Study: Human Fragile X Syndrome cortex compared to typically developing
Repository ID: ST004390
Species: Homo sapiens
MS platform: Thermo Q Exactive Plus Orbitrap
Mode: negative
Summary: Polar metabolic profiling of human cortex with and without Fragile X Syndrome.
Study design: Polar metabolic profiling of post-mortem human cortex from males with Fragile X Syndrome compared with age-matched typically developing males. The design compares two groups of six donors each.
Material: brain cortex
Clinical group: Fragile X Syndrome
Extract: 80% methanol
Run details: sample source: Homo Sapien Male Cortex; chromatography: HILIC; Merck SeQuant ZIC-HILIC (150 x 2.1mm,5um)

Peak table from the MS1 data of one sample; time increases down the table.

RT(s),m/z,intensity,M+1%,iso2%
104,960.028,1.1e5,-,-
104,335.223,1.0e5,-,-
104,206.163,8.3e4,-,-
104,313.238,7.8e4,-,-
104,298.148,7.0e4,-,-
104,932.577,6.5e4,-,-
104,241.072,5.8e4,-,-
104,232.876,4.2e4,-,-
104,239.165,4.2e4,-,-
104,251.129,3.8e4,-,-
104,355.663,3.5e4,-,-
104,698.361,3.2e4,-,-
104,620.317,3.2e4,-,-
104,312.128,3.1e5,27,-
104,239.129,5.1e4,-,-
104,273.081,5.0e4,-,-
104,352.159,3.2e4,-,-
105,269.140,3.3e5,-,-
105,101.942,2.2e5,-,-
105,103.611,2.0e5,-,-
105,524.279,1.7e5,-,-
105,926.487,1.7e5,57,-
105,570.281,1.2e5,-,-
105,945.004,8.6e4,-,-
105,249.149,7.7e4,-,-
105,197.154,7.3e4,-,-
105,244.137,7.3e4,-,-
105,194.100,7.1e4,-,-
105,736.357,6.0e4,-,-
105,215.165,5.9e4,-,-
105,288.128,5.7e4,-,-
105,270.216,5.6e4,-,-
105,254.221,5.4e4,-,-
105,287.223,3.9e4,-,-
105,105.114,3.4e4,-,-
105,294.117,3.3e4,-,-
106,478.294,3.2e5,29,-
106,598.309,2.5e5,-,-
106,339.667,6.2e4,-,-
106,580.326,6.1e4,-,-
106,612.655,4.8e4,-,-
106,582.248,4.0e4,-,-
106,599.361,3.3e4,-,-
106,520.268,3.2e4,-,-
107,103.500,3.3e5,-,-
107,211.133,2.4e5,-,-
107,409.236,2.4e5,32,-
107,940.499,1.7e5,-,-
107,310.112,1.1e5,-,-
107,612.321,1.0e5,-,-
107,941.001,8.0e4,-,-
107,183.138,6.7e4,-,-
107,812.663,4.8e4,-,-
107,349.202,4.6e4,-,-
107,277.145,4.3e4,-,-
107,255.197,4.1e4,-,-
107,298.112,3.9e4,-,-
107,351.218,1.5e5,21,-
107,435.252,1.4e5,25,-
107,296.133,1.3e5,-,-
107,595.290,9.6e4,-,-
107,336.128,7.4e4,-,-
107,356.172,6.6e4,54,-
107,481.314,6.0e4,-,-
107,584.264,6.0e4,-,-
107,290.188,5.3e4,-,-
107,496.268,5.2e4,-,-
107,270.143,4.8e4,-,-
107,223.134,4.2e4,-,-
107,327.218,3.2e4,-,-
108,209.154,2.0e5,-,-
108,212.111,1.8e5,-,-
108,582.342,1.7e5,34,-
108,131.035,1.4e5,-,-
108,157.051,1.1e5,-,-
108,544.268,9.4e4,-,-
108,826.679,9.3e4,-,-
108,942.485,7.2e4,106,-
108,207.138,5.7e4,-,-
108,285.207,5.4e4,-,-
108,225.186,4.8e4,-,-
108,167.143,4.8e4,-,-
108,375.218,4.8e4,-,-
108,225.149,4.5e4,-,-
108,267.160,3.9e4,-,-
108,227.165,3.3e4,-,-
109,635.284,7.8e4,37,-
109,221.154,6.8e4,-,-
109,633.269,5.6e4,-,-
109,554.310,5.3e4,-,-
109,391.213,5.1e4,-,-
109,286.112,4.9e4,-,-
109,622.334,4.2e4,-,-
109,498.290,3.9e4,-,-
109,450.263,3.5e4,-,-
110,188.111,3.0e5,-,-
110,145.051,2.7e5,-,-
110,253.145,2.5e5,17,-
110,130.040,1.4e5,-,-
110,187.133,1.2e5,-,-
